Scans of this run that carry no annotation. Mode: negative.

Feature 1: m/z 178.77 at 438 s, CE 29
strong (>30%): 134.80
medium (5-30%): 133.93 160.93
weak (<5%): 88.82 142.77

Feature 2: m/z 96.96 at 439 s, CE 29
strong (>30%): 96.67
weak (<5%): 52.79

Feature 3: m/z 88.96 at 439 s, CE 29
strong (>30%): 88.73

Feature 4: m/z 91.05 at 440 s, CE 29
strong (>30%): 90.87
weak (<5%): 70.87 88.97

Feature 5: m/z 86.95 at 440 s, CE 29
strong (>30%): 86.88
medium (5-30%): 85.94

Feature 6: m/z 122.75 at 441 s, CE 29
strong (>30%): 122.73
medium (5-30%): 77.80 103.77 104.84
weak (<5%): 59.86 92.97 93.89 105.81

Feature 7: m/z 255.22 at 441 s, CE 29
strong (>30%): 237.02 241.08 255.14
medium (5-30%): 193.09 209.82 212.51 227.60 233.95 238.20 242.79
weak (<5%): 136.80 162.87 195.22 210.56 232.96

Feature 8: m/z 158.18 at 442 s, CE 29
strong (>30%): 157.99
weak (<5%): 96.91 111.00 111.90 112.88 128.92 138.94 140.91

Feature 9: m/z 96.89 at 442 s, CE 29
strong (>30%): 96.76
weak (<5%): 52.68

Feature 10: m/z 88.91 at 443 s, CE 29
strong (>30%): 88.75
weak (<5%): 70.88 74.90

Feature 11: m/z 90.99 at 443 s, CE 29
strong (>30%): 90.73
medium (5-30%): 89.76

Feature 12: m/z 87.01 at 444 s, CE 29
strong (>30%): 86.80
medium (5-30%): 86.05

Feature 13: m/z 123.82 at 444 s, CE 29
strong (>30%): 61.71 79.60
medium (5-30%): 104.78 123.79
weak (<5%): 78.36 103.94 105.88

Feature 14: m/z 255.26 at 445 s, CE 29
strong (>30%): 237.20 255.31
medium (5-30%): 120.90 195.24 209.41 210.93 212.18 227.09 235.92 240.78 241.43 242.79 246.07 246.94
weak (<5%): 98.91 140.91 168.11 192.16 203.19 208.17 212.95 238.33 252.47

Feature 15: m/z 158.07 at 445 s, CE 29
strong (>30%): 158.02
weak (<5%): 96.91 112.08 112.90 114.09 116.07 128.90 138.94

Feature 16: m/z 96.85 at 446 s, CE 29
strong (>30%): 96.68
weak (<5%): 52.77

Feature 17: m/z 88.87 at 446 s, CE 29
strong (>30%): 88.77
weak (<5%): 58.93

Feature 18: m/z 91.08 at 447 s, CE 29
strong (>30%): 90.65
medium (5-30%): 89.90

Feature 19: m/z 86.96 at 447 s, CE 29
strong (>30%): 86.70
medium (5-30%): 85.77

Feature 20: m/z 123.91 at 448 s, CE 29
strong (>30%): 61.75 79.81 123.85
medium (5-30%): 79.20 104.88
weak (<5%): 78.36 103.87

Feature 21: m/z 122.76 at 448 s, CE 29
strong (>30%): 122.82
medium (5-30%): 77.26 103.88 104.82
weak (<5%): 59.68 78.84 84.98 92.88 105.89 108.00

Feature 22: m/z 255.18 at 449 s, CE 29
strong (>30%): 255.13
medium (5-30%): 211.21 231.92 233.81 237.08 241.15 242.76 244.76
weak (<5%): 124.69 157.95 158.77 162.22 191.91 192.91 204.05 209.07 224.76 227.08 228.09

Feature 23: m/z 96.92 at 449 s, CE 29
strong (>30%): 96.68
weak (<5%): 52.76

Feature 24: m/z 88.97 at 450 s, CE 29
strong (>30%): 88.86
medium (5-30%): 87.86

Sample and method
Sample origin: Nicotiana tabacum
Method: LC-MS negative ion mode, Thermo LTQ
Strain: White Burley
Material: leaf
Data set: M-CMV infected Nicotiana tabacum
Repository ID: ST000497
